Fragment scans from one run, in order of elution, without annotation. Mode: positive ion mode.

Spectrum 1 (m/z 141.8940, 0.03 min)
130.0753|3,130.0638|2,125.0266|5,121.0307|11,120.0188|5,103.0163|5,102.0135|100,100.9548|10,99.9625|2,60.9888|21,59.9321|4

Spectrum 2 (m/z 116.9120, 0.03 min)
115.0548|8,102.0131|100,90.0408|32,67.0616|14

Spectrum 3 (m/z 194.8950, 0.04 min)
182.0138|30,181.0426|17,181.0210|100,179.0718|24,172.0232|38,167.0598|17,155.9702|15,154.9285|19,152.0153|50,150.0945|13,141.0393|21,140.0231|18,138.9617|29,116.9787|29,111.9844|19,108.9643|13,106.9893|23,67.0176|15

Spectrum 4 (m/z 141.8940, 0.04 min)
128.0570|3,127.0586|4,126.0307|4,123.9529|4,120.0294|3,118.9667|8,115.0512|4,103.0178|7,102.0106|100,100.9573|6,100.9485|3,100.1061|3,98.9559|6,84.9406|14,81.9495|12,60.9894|6

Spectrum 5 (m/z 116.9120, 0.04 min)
103.1355|14,103.0524|18,102.0170|46,102.0105|100,91.0577|76

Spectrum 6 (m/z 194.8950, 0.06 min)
182.0583|12,182.0210|27,181.0285|52,181.0126|69,179.0698|20,177.0587|17,158.0027|100,155.9717|25,140.0323|21,138.9605|12,137.0572|13,136.9848|19,132.9615|24,126.9671|33,116.9762|55,106.9942|36,92.9663|16,72.9386|12

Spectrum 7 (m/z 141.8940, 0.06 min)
126.0309|12,124.1184|8,120.0283|12,112.0391|6,103.0495|5,103.0169|8,102.9558|4,102.0129|100,100.9646|4,85.9740|4,82.9421|5,81.9455|3,60.9872|38

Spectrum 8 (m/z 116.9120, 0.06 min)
115.0480|71,102.0123|100,60.9867|27,59.0697|23

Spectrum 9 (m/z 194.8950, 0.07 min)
183.0259|21,181.1842|16,181.1420|19,181.0192|100,179.0671|27,177.0581|19,176.9577|13,158.0093|24,156.9725|22,154.0552|13,143.0871|11,140.0309|54,125.0570|17,116.9794|71,115.9424|11,111.9835|15,107.9651|28,106.9931|39

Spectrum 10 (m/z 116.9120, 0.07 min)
102.0123|100,60.9865|81,58.0646|49

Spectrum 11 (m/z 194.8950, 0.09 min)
181.0536|13,181.0161|100,179.1025|23,179.0765|21,158.0014|35,151.0734|16,139.9425|20,138.9629|31,136.0068|16,135.0125|18,132.9619|16,124.0164|18,123.0410|17,116.9828|14,116.9735|64,113.0178|19,106.9967|49,103.0004|13

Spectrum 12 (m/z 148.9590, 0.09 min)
145.8091|13,131.0864|10,131.0158|9,130.1297|18,130.0089|100,121.1224|9,121.0236|28,120.1571|28,112.0576|10,102.0115|19,93.0306|14,88.9835|47,86.0178|13,78.9983|93,65.0373|11,64.8944|37

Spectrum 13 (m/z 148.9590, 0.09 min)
131.0643|2,130.0070|100,122.0332|12,121.0290|16,112.9532|3,109.0275|2,107.0880|3,106.9904|3,106.0663|4,105.0381|2,102.0105|5,96.9630|3,95.0872|2,93.0323|8,88.9795|37,86.0182|32,78.9965|20,60.9865|6

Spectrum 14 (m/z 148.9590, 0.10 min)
131.0140|10,130.0070|100,121.1319|7,121.1002|5,121.0407|4,121.0272|26,120.0210|8,109.0649|4,106.9935|4,104.9972|4,102.0086|6,93.0198|4,88.9816|40,87.0175|5,86.0192|25,78.9994|45,65.0401|13,60.9863|18

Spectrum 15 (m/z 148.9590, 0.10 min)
133.0616|4,131.0106|3,130.0094|100,122.0328|8,121.0313|29,120.0265|2,113.9657|2,111.0427|3,106.9942|2,105.0404|7,104.9662|8,103.0138|4,102.0171|4,88.9819|64,86.0203|32,78.9985|28,77.0394|4,60.9891|25

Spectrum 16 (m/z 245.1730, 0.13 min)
230.0345|13,227.9658|19,220.1579|28,206.9191|43,206.9058|16,199.7901|22,189.9007|23,188.9059|100,186.9140|16,185.8980|15,175.0207|17,161.1301|18,159.9671|13,144.9199|15,132.9357|46,121.0959|22,110.9522|18,78.9345|22

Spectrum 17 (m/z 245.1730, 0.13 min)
219.2132|8,210.9952|7,206.9156|21,188.9059|100,187.9630|18,187.1463|9,186.9086|9,162.0169|17,160.9116|7,157.1038|10,148.9100|7,147.1192|23,144.9130|19,135.1143|9,114.0133|7,95.0844|8,93.0692|10,86.1050|7

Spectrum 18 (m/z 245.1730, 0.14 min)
229.0599|9,212.0669|5,210.9760|6,206.9136|88,205.9273|12,202.9491|12,198.0428|6,192.9810|8,190.1602|5,188.9046|100,186.9037|5,178.9248|5,175.1465|9,151.9958|13,144.9147|16,135.1173|7,87.9641|5,81.0714|5

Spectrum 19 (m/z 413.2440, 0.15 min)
380.2692|38,371.4151|70,362.9538|40,362.3246|44,355.2497|36,351.2135|56,349.8188|39,341.2265|39,312.0830|40,302.9859|34,293.2092|64,256.7682|100,244.0708|49,180.7791|31,156.0465|50,129.8240|30,96.9464|35,80.0186|32

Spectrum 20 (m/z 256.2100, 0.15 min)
242.1391|50,242.0932|30,240.0200|22,239.0885|27,230.8523|22,221.1560|26,221.0814|21,216.0106|37,214.2120|25,197.8942|31,178.9017|24,170.9154|21,160.9627|25,160.9032|35,134.9986|30,133.0036|100,111.0847|30,104.9663|26

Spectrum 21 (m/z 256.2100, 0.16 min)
240.8984|12,216.9739|10,216.9042|12,211.0470|16,201.0515|35,197.0368|16,196.9468|12,188.9039|22,186.9404|10,184.0922|12,183.0262|27,173.9648|21,172.0495|10,153.9035|16,151.1136|10,151.0754|9,133.0013|100,132.9414|20

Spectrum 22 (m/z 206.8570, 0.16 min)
191.0776|11,184.9735|17,169.0046|9,167.0794|13,166.9587|100,165.0566|11,164.9773|20,150.0825|15,146.9679|11,145.0506|12,145.0090|10,139.9651|15,138.9678|23,138.9590|10,124.0764|14,119.0842|15,117.0062|7,82.0726|11

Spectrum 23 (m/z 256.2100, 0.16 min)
220.9766|13,218.9458|14,217.9593|14,216.9819|14,206.9216|13,204.9482|17,197.1287|12,184.9191|13,178.9195|14,173.9600|39,168.9459|16,161.1300|17,157.0224|28,150.9675|15,133.0038|100,132.9418|24,126.9591|13,71.9904|13

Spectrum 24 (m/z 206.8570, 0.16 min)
190.9995|55,184.9669|11,169.0397|14,166.9590|100,163.0459|9,162.0716|50,157.0326|10,153.0851|10,148.9915|21,147.1108|9,146.9787|15,145.0047|16,144.9577|8,144.0259|12,138.9655|27,122.9730|12,120.9526|15,116.0538|10

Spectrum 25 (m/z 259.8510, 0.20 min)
252.0662|36,245.0941|16,226.0886|16,222.9319|14,221.7677|17,217.9608|20,199.9232|18,188.9137|16,179.9837|23,176.9283|17,149.0843|19,140.0701|15,134.9995|29,133.0993|20,133.0012|100,117.0621|16,81.9378|15,69.0691|14

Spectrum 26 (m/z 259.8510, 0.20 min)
245.9061|9,243.0864|8,242.0252|7,222.9625|8,220.9227|7,217.9512|7,189.1200|7,181.9161|11,176.9314|10,174.0239|8,161.9224|10,141.9692|6,137.9651|14,135.9737|6,133.1372|7,133.0004|100,132.9710|7,114.9310|7

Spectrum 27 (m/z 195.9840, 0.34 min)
181.0155|12,179.1066|7,172.9230|7,161.9878|6,158.0649|6,158.0033|53,140.9547|9,140.0311|8,138.9632|8,136.9872|6,132.9227|9,129.0753|7,118.9201|8,116.9753|100,106.9925|21,72.9873|17,69.9804|6,62.0853|7

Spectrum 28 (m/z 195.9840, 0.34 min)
184.0671|4,181.9681|18,181.0215|26,179.0687|7,176.9586|6,168.0756|10,159.0257|9,158.0016|47,157.0431|15,151.0725|4,117.9816|5,116.9762|100,106.9926|35,106.0610|5,102.9943|4,98.9606|6,96.9615|8,72.9859|22

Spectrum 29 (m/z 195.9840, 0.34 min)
182.1041|7,181.0268|9,181.0159|20,169.1264|11,168.0778|5,159.0219|22,158.0007|52,153.9497|6,153.0502|7,140.9505|6,132.9679|6,128.9466|8,117.9310|7,116.9757|100,106.9927|65,96.9579|5,78.9950|8,72.9901|9

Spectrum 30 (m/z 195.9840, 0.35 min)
181.0154|18,179.0672|10,159.0234|14,158.9600|10,158.0018|39,153.0578|6,140.0381|10,138.9620|9,136.9838|7,123.0789|8,117.9363|11,116.9767|100,114.9492|6,113.9632|7,106.9911|53,96.9625|12,78.9983|8,72.9856|12

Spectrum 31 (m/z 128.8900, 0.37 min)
112.0375|100

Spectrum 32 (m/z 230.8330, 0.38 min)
213.0622|6,198.9434|21,192.9749|7,190.9421|100,174.9669|28,172.9325|68,170.9462|18,165.0161|6,156.9662|8,153.0239|11,151.0000|10,150.0963|9,148.9074|12,147.9807|8,140.9061|7,135.0777|8,128.9455|16,100.9926|6

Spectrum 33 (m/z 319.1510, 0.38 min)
286.9065|20,279.0574|23,274.0683|19,263.0206|21,259.0778|17,241.0736|25,240.8834|41,238.8927|38,238.8790|30,234.0432|63,233.0665|17,220.8704|20,216.9151|23,214.9163|48,194.8943|100,161.9183|47,157.8931|23,84.9580|97

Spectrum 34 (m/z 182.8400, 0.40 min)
169.0487|4,167.0893|2,166.0079|3,165.0150|3,161.0661|5,143.0178|3,141.9580|32,138.9094|3,125.9848|5,120.0174|2,113.9659|5,100.9597|7,100.9355|2,98.9711|5,97.9693|100,96.9689|2,84.9647|9,84.9568|15

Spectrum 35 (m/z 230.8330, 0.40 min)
215.0572|8,212.0743|10,198.9382|40,192.9765|10,190.9953|10,190.9425|100,189.0407|25,174.9611|29,172.9303|60,167.0420|19,157.0169|9,156.9564|24,150.1496|14,148.9104|8,145.0202|15,136.0881|9,134.9601|9,128.9431|18

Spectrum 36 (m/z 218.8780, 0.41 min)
204.9479|21,203.1429|25,203.0414|56,201.0460|25,189.0332|17,182.9054|44,181.9029|50,181.0507|17,180.9018|95,179.9023|100,178.8968|15,160.9581|30,156.9449|17,148.0479|27,120.9901|49,119.0533|35,118.9228|18,112.9935|38

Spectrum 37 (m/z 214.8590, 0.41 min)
199.0544|39,193.0521|40,183.9344|63,183.0320|61,182.9019|37,175.9687|38,174.9662|100,159.0736|34,156.9564|88,155.0636|30,143.0921|34,143.0627|37,136.9319|25,131.9312|31,130.9952|29,121.0247|24,90.9021|33,77.0394|53

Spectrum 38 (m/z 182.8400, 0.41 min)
165.9241|2,143.9316|3,141.9584|29,141.9179|2,140.9650|7,138.9151|2,125.9683|3,124.8922|2,115.9801|2,113.9653|11,100.9330|2,98.9679|7,97.9690|100,97.0077|2,96.9718|6,84.9599|9,67.0503|3,56.9434|4

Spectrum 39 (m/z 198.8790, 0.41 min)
185.0361|12,184.0748|9,183.0296|17,181.9859|8,159.0226|27,158.9595|16,158.0136|10,158.0017|60,140.9525|20,138.9175|22,117.9756|10,116.9756|100,108.9571|12,106.9911|29,102.9948|9,96.9658|11,84.9651|10,63.0024|13

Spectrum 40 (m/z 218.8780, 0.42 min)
207.0324|14,204.9480|26,202.0342|41,201.0482|100,181.9062|12,181.1694|21,178.1211|74,163.0368|15,161.0285|22,155.1116|12,141.0142|16,136.0829|19,135.0431|19,131.0020|20,127.0165|17,119.0481|14,93.0497|18

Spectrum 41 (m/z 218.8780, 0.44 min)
207.0243|29,203.1429|37,203.1036|100,201.0739|78,201.0470|51,191.1052|22,178.1154|26,178.0574|26,177.0560|23,176.1311|24,159.0536|41,158.0344|32,146.0692|61,142.9093|22,141.0067|29,138.1037|33,133.0380|57,117.0419|68

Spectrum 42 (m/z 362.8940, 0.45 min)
348.1371|7,334.1265|11,325.2684|12,317.2093|6,317.0758|11,305.2886|11,278.9810|9,276.1010|7,268.1842|8,264.0869|14,259.8750|7,221.0787|9,214.0613|15,209.9099|7,158.9684|33,158.9543|23,123.1124|8,90.9779|100

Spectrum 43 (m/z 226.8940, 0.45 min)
212.9895|23,211.1078|33,202.0471|32,195.0043|33,191.1796|36,185.9122|23,183.9317|37,164.0379|22,163.0761|26,158.9682|92,151.0375|23,137.0515|52,137.0308|22,118.0708|45,118.0344|89,117.9400|21,107.0475|23,90.9751|100

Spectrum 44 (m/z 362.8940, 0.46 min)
361.3091|22,346.1308|56,329.1880|35,329.0080|19,295.0158|36,290.2609|22,274.8721|83,270.0609|22,269.9821|100,266.7989|44,265.0959|30,261.9246|25,258.8701|70,257.9399|18,229.0189|52,218.9208|22,137.0193|50,90.9778|19

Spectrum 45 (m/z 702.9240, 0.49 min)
641.7333|58,622.6335|53,604.7379|72,563.7466|63,524.7041|53,522.7354|51,509.9507|65,508.8683|49,490.8709|49,462.8955|81,456.8292|67,431.8802|58,429.2388|95,425.7708|58,406.9240|72,386.8214|63,378.8822|100,341.0232|51

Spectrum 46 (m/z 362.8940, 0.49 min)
344.8495|9,323.1788|15,320.0120|6,319.2930|6,319.0070|100,306.8821|6,304.3597|6,300.8873|10,266.9930|6,220.9778|7,220.9188|15,212.9205|5,211.0154|5,203.9344|5,190.9728|5,178.9664|11,170.0459|9,166.9807|5

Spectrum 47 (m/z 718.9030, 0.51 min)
631.4156|17,620.0382|17,553.8805|14,538.8158|25,524.8730|32,521.8397|14,517.7754|13,511.7291|20,505.9291|14,470.7979|13,455.9164|21,428.8167|14,426.9563|100,426.9222|64,402.7894|12,378.9402|13,359.0275|11,255.0647|15

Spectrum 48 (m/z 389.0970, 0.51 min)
371.1116|100,353.1046|17,281.0798|98,267.0692|48,249.0506|40,225.0546|90,213.0347|16,209.0443|24,207.0491|47,201.0319|26,197.0353|17,189.0327|39,183.0224|23,171.0235|96,159.0238|52,153.0117|14,145.0092|43,133.0091|17

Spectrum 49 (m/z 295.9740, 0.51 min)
279.0083|18,278.0112|100,259.9955|26,237.0065|19,220.9227|44,218.9968|57,200.0206|24,188.0150|25,185.9578|27,183.9804|66,174.9705|18,173.9969|73,173.9613|71,153.9694|29,126.9470|28,125.9764|27,115.9538|22,113.9373|19

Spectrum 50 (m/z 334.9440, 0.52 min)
319.0074|34,318.8982|33,316.9749|48,271.0359|21,237.0047|100,235.9328|21,226.9426|21,222.9915|31,220.9245|73,214.9254|44,212.9247|51,211.9214|21,196.9817|36,195.0225|21,169.9052|32,153.0213|22,128.9683|42,73.0241|26

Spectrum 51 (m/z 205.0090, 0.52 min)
191.0472|27,190.1219|43,189.0663|28,186.9587|27,185.9623|46,173.0454|57,168.9525|46,168.9428|59,166.9572|26,157.9690|34,143.0277|38,140.9530|96,135.0198|52,126.9473|100,122.9405|34,117.0131|52,113.9389|68,105.0137|38

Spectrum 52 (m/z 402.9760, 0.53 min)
338.1347|13,315.8326|13,305.0204|74,305.0042|13,288.0163|15,287.0176|11,287.0041|22,264.8837|17,259.0735|11,238.9821|16,232.9814|27,220.9844|20,212.9745|20,196.9771|24,182.9637|100,182.9523|19,160.0073|13,158.9637|21

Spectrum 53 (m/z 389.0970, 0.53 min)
372.9889|26,360.0427|22,340.0323|45,333.0233|26,305.0779|23,292.0458|100,290.9950|29,282.9546|22,281.0808|53,264.8424|57,262.0450|40,241.2980|21,225.1252|33,225.0501|30,224.8885|32,171.0261|49,159.0233|37,145.0131|30

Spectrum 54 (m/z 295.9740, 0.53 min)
256.2604|28,240.8758|14,220.9177|29,215.0462|13,207.0390|15,189.0292|16,185.0393|40,182.9715|12,177.0333|60,173.0350|19,171.0255|30,159.0232|21,145.0076|12,135.0235|25,129.0129|16,124.0409|100,117.0121|21,114.9924|15

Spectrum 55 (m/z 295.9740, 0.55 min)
282.1082|4,278.0697|24,268.1154|4,250.0766|8,248.0857|9,248.0701|8,221.0930|6,220.0861|19,190.0645|7,179.0808|7,178.0700|37,167.0820|5,159.0915|4,148.0591|9,143.0156|28,137.0684|10,136.0616|100,97.0295|5

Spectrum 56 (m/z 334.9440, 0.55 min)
295.0044|10,289.0791|4,274.0548|5,262.0483|6,248.0403|5,246.0580|4,216.0525|4,207.1081|7,206.2501|7,206.1840|4,206.1048|100,204.0730|14,200.0625|5,180.0920|8,179.0001|6,174.0773|16,162.0766|7,136.0604|8

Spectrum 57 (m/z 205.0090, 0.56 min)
191.0428|26,189.9712|49,186.0799|45,180.0673|74,178.0695|44,174.0806|100,174.0709|68,168.9517|45,168.9424|19,145.0753|65,144.0668|24,138.9056|22,138.1064|21,135.0285|63,134.0527|47,128.0701|29,121.9728|42,85.0274|21

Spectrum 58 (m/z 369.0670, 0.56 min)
337.2299|7,332.0236|9,330.0312|7,322.0334|11,300.1570|8,273.9944|9,250.1935|7,250.0023|24,236.1143|100,236.0725|9,224.1020|7,220.0376|6,220.0120|10,205.0865|6,204.0902|21,178.0732|8,137.0694|7,136.0613|13

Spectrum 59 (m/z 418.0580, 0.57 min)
399.2191|19,381.0337|16,378.0786|100,360.0728|35,349.0224|16,339.9235|29,330.1384|16,322.0242|31,303.0054|26,290.1194|43,288.0765|48,213.0536|16,187.0076|16,173.0084|17,139.9941|23,136.0568|45,129.0997|18,110.9813|21

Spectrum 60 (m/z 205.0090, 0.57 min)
191.0857|14,187.0310|17,178.0758|34,178.0604|18,174.0754|100,173.0063|45,168.9511|27,167.9726|16,155.0115|14,154.9972|53,154.0884|34,144.0573|17,139.0096|15,136.0608|34,128.0280|17,126.0486|20,125.0710|22,85.0299|24

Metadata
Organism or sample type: Lecanicillium psalliotae
Acquired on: Xevo TQ MS
Study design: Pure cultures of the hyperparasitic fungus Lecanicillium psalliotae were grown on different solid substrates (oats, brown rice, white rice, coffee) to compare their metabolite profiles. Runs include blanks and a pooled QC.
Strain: H35
Medium: brown rice
Study: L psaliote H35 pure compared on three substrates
